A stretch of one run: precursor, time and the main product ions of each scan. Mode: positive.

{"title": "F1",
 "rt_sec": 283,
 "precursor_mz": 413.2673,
 "peakList": [[81.0683, 8], [97.0638, 5], [111.0830, 5], [129.1034, 5], [149.1408, 5], [152.1151, 5], [153.0960, 4], [157.0860, 11], [160.1374, 5], [167.1092, 5], [179.1516, 6], [183.1064, 5], [197.1322, 7], [209.1177, 7], [209.1571, 5], [211.1518, 5], [223.1141, 5], [229.1599, 7], [235.1548, 4], [273.1733, 5], [275.2046, 5], [280.2415, 4], [318.9387, 6], [321.1888, 4], [325.7098, 5], [342.2081, 5], [348.2225, 4], [353.2474, 5], [361.2459, 6], [367.2167, 5], [377.2312, 4], [379.2694, 5], [389.6885, 5], [402.9552, 6], [411.2275, 7], [413.2669, 100]]}

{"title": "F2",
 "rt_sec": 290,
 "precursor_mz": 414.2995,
 "peakList": [[86.0966, 4], [89.0410, 2], [96.9899, 2], [107.0820, 4], [122.1028, 3], [141.0921, 3], [145.1029, 3], [158.1622, 2], [167.0757, 3], [171.1164, 3], [185.1349, 3], [187.1525, 3], [197.1212, 2], [201.1706, 2], [216.1423, 3], [218.1523, 2], [219.1827, 2], [220.0845, 2], [221.1436, 3], [244.1680, 2], [250.1371, 2], [277.2258, 2], [291.1631, 2], [305.1457, 2], [327.2494, 2], [352.7166, 2], [355.2521, 3], [359.2226, 3], [379.2939, 3], [394.2210, 3], [397.3103, 3], [398.1802, 2], [412.2058, 4], [412.3000, 4], [412.7581, 2], [414.3000, 100]]}

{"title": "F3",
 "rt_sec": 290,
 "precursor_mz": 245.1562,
 "peakList": [[85.0269, 100], [85.1010, 28], [108.0886, 26], [115.1123, 22], [119.0496, 29], [119.0890, 22], [127.0778, 32], [129.0669, 22], [142.1624, 36], [143.1592, 23], [151.0398, 23], [151.0753, 24], [152.0688, 27], [157.0587, 31], [168.0658, 27], [170.0632, 42], [182.0970, 44], [189.1119, 25], [193.1217, 21], [196.1053, 38], [198.1467, 23], [198.1862, 31], [203.1119, 23], [205.1216, 23], [206.1163, 46], [207.1550, 30], [213.0460, 23], [215.1222, 74], [224.1170, 23], [229.1303, 24], [233.1327, 90], [241.1286, 27], [242.1359, 35], [243.0864, 24]]}

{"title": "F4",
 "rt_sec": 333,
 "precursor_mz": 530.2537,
 "peakList": [[135.1205, 10], [137.0530, 7], [139.0237, 12], [145.0606, 29], [146.0647, 9], [147.1223, 8], [155.1447, 15], [162.0271, 10], [163.1112, 7], [199.0708, 8], [211.0692, 8], [222.1882, 17], [239.1489, 9], [263.1514, 10], [280.1739, 19], [281.1764, 9], [288.2468, 8], [298.1855, 13], [308.1720, 17], [357.2814, 11], [383.2013, 12], [401.2164, 21], [436.7021, 8], [437.2066, 7], [455.2144, 8], [475.3102, 7], [493.3246, 8], [510.3515, 7], [511.2377, 7], [512.2491, 11], [513.2353, 12], [514.2363, 7], [520.6627, 7], [527.3581, 33], [528.3697, 83], [530.2557, 100]]}

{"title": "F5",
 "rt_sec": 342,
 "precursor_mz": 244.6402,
 "peakList": [[93.0670, 3], [121.1030, 5], [128.0630, 4], [131.0877, 4], [145.0995, 3], [169.0704, 4], [170.0766, 3], [171.0795, 5], [177.0863, 3], [197.1071, 6], [203.1000, 3], [206.1147, 9], [215.1202, 10], [224.1274, 37], [233.1319, 88], [233.2730, 4], [234.1313, 5], [242.1374, 100]]}

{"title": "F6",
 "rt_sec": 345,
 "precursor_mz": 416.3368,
 "peakList": [[83.0843, 3], [85.0285, 15], [95.0832, 3], [121.1037, 7], [129.0934, 4], [133.0986, 3], [137.1013, 3], [144.1089, 3], [147.1189, 6], [183.1196, 2], [187.1502, 2], [189.1680, 3], [203.1788, 2], [219.2077, 5], [229.1966, 4], [238.2199, 2], [239.1617, 3], [241.1910, 2], [247.1709, 3], [275.1600, 2], [281.2030, 3], [322.1887, 3], [328.1916, 3], [333.2444, 3], [339.2570, 5], [355.2635, 5], [358.2533, 3], [362.2501, 4], [379.3046, 3], [396.3050, 5], [397.3121, 13], [403.2626, 3], [414.2784, 4], [414.3183, 9], [414.3619, 3], [416.3369, 100]]}

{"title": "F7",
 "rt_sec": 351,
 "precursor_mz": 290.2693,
 "peakList": [[81.0689, 5], [85.0277, 4], [90.0550, 5], [95.0819, 5], [98.0955, 6], [109.1042, 5], [115.0357, 4], [131.0875, 5], [142.0161, 5], [147.0594, 5], [149.0448, 4], [151.0658, 5], [166.1664, 4], [175.0302, 4], [179.0808, 5], [181.1289, 6], [189.0898, 4], [202.1039, 5], [211.1230, 5], [217.1253, 10], [223.2073, 6], [224.1279, 5], [224.2022, 4], [234.2246, 6], [237.2198, 4], [242.2502, 7], [244.1607, 6], [250.1245, 5], [254.2499, 13], [255.2386, 4], [262.7053, 7], [271.2468, 7], [272.2646, 4], [279.1243, 5], [288.2833, 4], [290.2722, 100]]}

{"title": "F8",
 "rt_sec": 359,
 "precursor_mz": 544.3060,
 "peakList": [[162.1137, 100], [163.1148, 9], [415.3208, 5], [485.2313, 12], [486.2356, 3], [542.2878, 3], [542.3852, 26], [544.3041, 42]]}

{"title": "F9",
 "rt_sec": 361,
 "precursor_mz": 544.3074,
 "peakList": [[162.1138, 100], [163.1166, 10], [217.1230, 3], [280.1712, 4], [485.2314, 11], [486.2412, 4], [507.9949, 3], [541.3104, 4], [542.2748, 3], [542.3839, 75], [544.3084, 25]]}

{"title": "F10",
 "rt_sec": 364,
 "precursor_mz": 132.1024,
 "peakList": [[86.0954, 93], [87.0977, 6], [114.0646, 4], [132.1026, 100]]}

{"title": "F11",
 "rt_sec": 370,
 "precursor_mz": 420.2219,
 "peakList": [[88.0375, 21], [119.0872, 14], [121.1017, 15], [123.0272, 12], [133.1018, 11], [149.1129, 9], [153.0770, 11], [157.1066, 9], [159.1125, 9], [162.0233, 10], [169.0370, 9], [185.1199, 15], [189.1648, 9], [211.1841, 9], [212.1612, 12], [249.0870, 10], [255.2096, 14], [260.1406, 9], [261.1944, 9], [269.2443, 9], [277.2208, 9], [302.1774, 9], [337.1735, 9], [340.2569, 10], [357.2574, 10], [358.2756, 11], [374.1877, 9], [383.3019, 14], [384.3137, 10], [400.2360, 9], [405.2666, 10], [418.2458, 13], [418.2849, 21], [418.3050, 19], [418.3580, 11], [420.2262, 100]]}

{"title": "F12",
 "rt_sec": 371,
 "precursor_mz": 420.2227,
 "peakList": [[79.0521, 8], [88.0404, 9], [107.0864, 7], [121.1000, 10], [123.0284, 9], [131.0876, 11], [132.0916, 9], [133.1062, 10], [134.0649, 8], [137.0487, 8], [147.1179, 13], [148.0741, 8], [157.1015, 10], [161.1346, 10], [162.1448, 8], [171.1185, 13], [175.1142, 8], [179.0946, 7], [187.1500, 7], [189.1669, 18], [195.1370, 8], [197.1293, 9], [221.1197, 7], [313.1585, 8], [325.8802, 7], [334.1828, 8], [352.3005, 7], [357.2747, 8], [360.1749, 13], [383.3010, 8], [402.2183, 11], [403.2883, 8], [418.2678, 7], [418.3154, 8], [418.3669, 13], [420.2186, 100]]}

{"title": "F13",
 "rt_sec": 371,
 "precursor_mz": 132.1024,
 "peakList": [[86.0957, 100], [132.1029, 48]]}

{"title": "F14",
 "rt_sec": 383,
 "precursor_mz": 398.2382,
 "peakList": [[81.0717, 6], [85.0083, 11], [88.0383, 11], [95.0849, 9], [105.0701, 9], [123.1191, 7], [127.0187, 6], [131.0875, 8], [135.1188, 6], [145.0285, 7], [145.1033, 6], [147.1188, 11], [155.1500, 6], [159.1190, 9], [161.1331, 11], [163.0816, 6], [175.1203, 8], [179.1496, 6], [183.1209, 6], [185.1329, 6], [214.1614, 6], [242.2535, 6], [259.2106, 10], [268.2638, 9], [301.2179, 8], [311.2242, 6], [335.2032, 9], [343.2245, 8], [352.2204, 8], [361.2319, 11], [379.2472, 14], [383.3305, 15], [390.7379, 6], [396.2194, 12], [396.2523, 20], [398.2354, 100]]}

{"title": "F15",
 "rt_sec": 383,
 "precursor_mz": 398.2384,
 "peakList": [[88.0398, 10], [93.0696, 12], [95.0839, 8], [105.0706, 8], [109.1026, 12], [119.0893, 9], [121.1039, 12], [127.1146, 10], [129.0676, 8], [133.1053, 13], [137.1325, 9], [145.0313, 15], [145.1010, 12], [147.0799, 14], [149.1330, 9], [155.0855, 9], [159.1158, 29], [175.1185, 13], [201.1008, 9], [201.1648, 8], [215.1817, 9], [217.1999, 9], [227.1876, 9], [256.1998, 9], [268.2715, 18], [325.2168, 13], [331.7153, 9], [345.2421, 12], [349.2544, 8], [361.2418, 10], [381.2149, 9], [382.2563, 8], [383.3323, 16], [396.2551, 20], [396.3183, 11], [398.2377, 100]]}

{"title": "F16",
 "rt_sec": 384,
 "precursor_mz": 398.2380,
 "peakList": [[81.0687, 7], [83.0838, 7], [85.0111, 7], [85.1037, 6], [93.0719, 8], [95.0851, 10], [109.1002, 11], [117.0694, 6], [119.0865, 13], [121.1016, 16], [122.0273, 7], [131.0863, 9], [133.1005, 9], [147.1157, 9], [149.1057, 6], [159.1192, 8], [161.1311, 10], [163.1471, 7], [169.1052, 6], [178.1614, 6], [189.1651, 7], [255.1820, 7], [255.2106, 9], [277.2149, 6], [282.2813, 7], [311.2319, 9], [325.2160, 8], [335.2065, 10], [352.2304, 8], [363.2495, 6], [379.2348, 9], [379.2944, 6], [381.2063, 9], [383.3304, 18], [396.2265, 16], [398.2340, 100]]}

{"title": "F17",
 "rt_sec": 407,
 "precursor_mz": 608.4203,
 "peakList": [[133.1010, 3], [147.1171, 6], [163.1517, 3], [175.1494, 4], [211.1497, 3], [215.1761, 5], [216.0641, 5], [243.2111, 5], [247.1690, 3], [249.1826, 3], [275.1991, 4], [318.3051, 5], [319.2989, 3], [357.2802, 82], [358.2844, 22], [394.2642, 3], [395.2281, 10], [403.2726, 4], [412.2680, 4], [412.7712, 3], [413.2397, 18], [414.2443, 5], [431.2491, 29], [432.2517, 11], [449.2586, 37], [450.2616, 13], [451.2670, 3], [467.2700, 15], [468.2779, 5], [599.4156, 9], [599.9213, 11], [600.4255, 4], [605.3741, 4], [606.3912, 4], [608.4240, 100]]}

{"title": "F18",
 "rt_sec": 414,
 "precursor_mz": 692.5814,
 "peakList": [[252.2720, 10], [282.2810, 100], [283.2859, 26], [284.2825, 3], [300.2908, 82], [301.2939, 18], [318.3008, 20], [319.3094, 8], [385.2712, 6], [386.2845, 8], [689.3633, 7], [690.3469, 6]]}

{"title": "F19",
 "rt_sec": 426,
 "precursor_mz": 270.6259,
 "peakList": [[95.0820, 14], [97.1002, 17], [118.9247, 24], [136.9331, 100], [138.9310, 13], [146.0343, 23], [154.9449, 37], [161.1347, 24], [170.0278, 15], [172.1189, 13], [172.9528, 39], [179.9831, 15], [190.9656, 40], [192.9590, 18], [219.0654, 21], [228.9799, 39], [229.9780, 14], [232.9965, 17], [246.1698, 14], [252.2784, 33], [254.2549, 15], [254.2867, 74], [255.2923, 28], [265.1762, 18], [269.0790, 60]]}

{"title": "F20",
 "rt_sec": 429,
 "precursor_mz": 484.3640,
 "peakList": [[104.1068, 24], [124.9998, 7], [184.0741, 74], [185.0785, 4], [277.2177, 3], [299.2610, 5], [464.3127, 6], [481.3510, 10], [482.3257, 100], [484.3615, 34]]}

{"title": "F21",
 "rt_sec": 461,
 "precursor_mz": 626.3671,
 "peakList": [[122.0600, 36], [123.0668, 5], [134.0592, 12], [140.0704, 10], [152.0726, 35], [162.1113, 7], [170.0823, 8], [188.0934, 64], [189.0939, 5], [206.1040, 17], [220.0377, 36], [221.0421, 4], [263.1189, 4], [276.0646, 31], [300.2883, 6], [327.2863, 5], [339.2949, 5], [464.3201, 7], [524.3130, 8], [542.3271, 100], [543.3303, 35], [544.3376, 19], [545.3400, 6], [546.3161, 5], [572.3370, 10], [574.3432, 4], [590.3441, 42], [591.3467, 7], [592.3672, 6], [608.3614, 19], [609.3595, 11], [623.3900, 6], [624.3775, 5], [624.4193, 5], [624.4420, 6], [626.3674, 98]]}

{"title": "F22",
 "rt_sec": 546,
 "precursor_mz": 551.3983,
 "peakList": [[131.0022, 7], [149.0141, 4], [197.1208, 11], [206.1277, 11], [243.1445, 4], [319.1924, 7], [337.2054, 22], [338.2097, 6], [374.2589, 100], [374.7617, 51], [375.2643, 13], [376.2605, 3], [548.4024, 3], [551.4006, 17]]}

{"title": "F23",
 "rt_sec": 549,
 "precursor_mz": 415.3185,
 "peakList": [[85.0280, 36], [85.1028, 8], [95.0850, 9], [97.0995, 11], [119.0841, 6], [123.1157, 8], [126.1377, 7], [133.1041, 15], [147.0787, 7], [155.0303, 8], [162.1380, 7], [165.1756, 12], [175.1501, 7], [181.1104, 7], [193.1565, 7], [202.1049, 15], [203.1139, 12], [203.1827, 6], [245.2282, 39], [263.1380, 7], [263.2369, 100], [264.2426, 22], [284.2654, 10], [312.3746, 7], [313.2613, 9], [337.2765, 52], [338.2743, 10], [340.3261, 16], [351.3062, 7], [355.2849, 20], [367.4045, 7], [383.2914, 9], [412.1492, 7], [412.8151, 7], [413.3112, 28], [413.3526, 20]]}

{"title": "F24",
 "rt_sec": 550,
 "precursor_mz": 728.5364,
 "peakList": [[319.1963, 4], [337.2067, 8], [374.2605, 32], [374.7618, 13], [375.2629, 4], [377.2675, 100], [378.2716, 20], [551.3990, 21], [551.8985, 15], [552.4029, 5]]}

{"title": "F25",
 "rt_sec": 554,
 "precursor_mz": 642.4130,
 "peakList": [[81.0693, 3], [121.1007, 6], [122.0597, 17], [135.1143, 3], [137.1349, 6], [145.8641, 3], [147.1187, 10], [149.1319, 6], [158.0822, 9], [161.1342, 4], [175.1531, 5], [176.0929, 11], [203.1822, 3], [215.1840, 4], [220.0392, 100], [221.0428, 11], [233.2296, 3], [238.0518, 22], [243.2116, 4], [256.0589, 13], [274.0687, 91], [275.0748, 7], [279.2570, 3], [286.2706, 4], [289.2910, 3], [369.2433, 4], [369.3532, 17], [370.3581, 5], [468.0934, 3], [606.3820, 7], [624.4044, 3], [639.4716, 4], [640.3870, 4], [640.4624, 5], [642.4120, 70]]}

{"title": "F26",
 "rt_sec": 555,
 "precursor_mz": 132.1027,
 "peakList": [[86.0948, 44], [87.0993, 5], [99.0066, 11], [132.0999, 100]]}

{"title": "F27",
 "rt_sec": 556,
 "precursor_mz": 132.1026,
 "peakList": [[86.0954, 63], [132.1030, 100]]}

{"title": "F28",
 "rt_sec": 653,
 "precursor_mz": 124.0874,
 "peakList": [[80.0465, 11], [124.0876, 100]]}

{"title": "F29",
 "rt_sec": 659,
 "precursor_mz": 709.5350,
 "peakList": [[123.1181, 15], [283.2652, 36], [284.2685, 6], [300.2876, 8], [340.2611, 4], [340.3210, 96], [341.3269, 25], [366.3377, 10], [508.4692, 3], [544.4932, 7], [663.5390, 3], [706.4744, 4], [706.5189, 5], [706.5331, 4], [706.5883, 3], [707.5336, 4], [709.5353, 100]]}

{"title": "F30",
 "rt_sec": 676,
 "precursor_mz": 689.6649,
 "peakList": [[75.0423, 9], [85.0994, 4], [93.0547, 26], [121.1014, 3], [155.1804, 3], [283.2646, 5], [327.3281, 4], [345.3366, 100], [346.3405, 21], [347.3440, 5], [355.2653, 20], [356.2718, 4], [373.2733, 12], [687.5509, 3]]}

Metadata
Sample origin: Mus musculus
Acquired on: maXis
Sample: treatment: high-fat diet; health: NASH, obesity, CD8KO; strain: C57Bl/6; method: reverse phase C18, ESI positive, maXis Impact HD; material: feces; genotype: Cd8a knockout; antibiotics: none; time: 6 months; extract: ethanol-water (9:1)
Data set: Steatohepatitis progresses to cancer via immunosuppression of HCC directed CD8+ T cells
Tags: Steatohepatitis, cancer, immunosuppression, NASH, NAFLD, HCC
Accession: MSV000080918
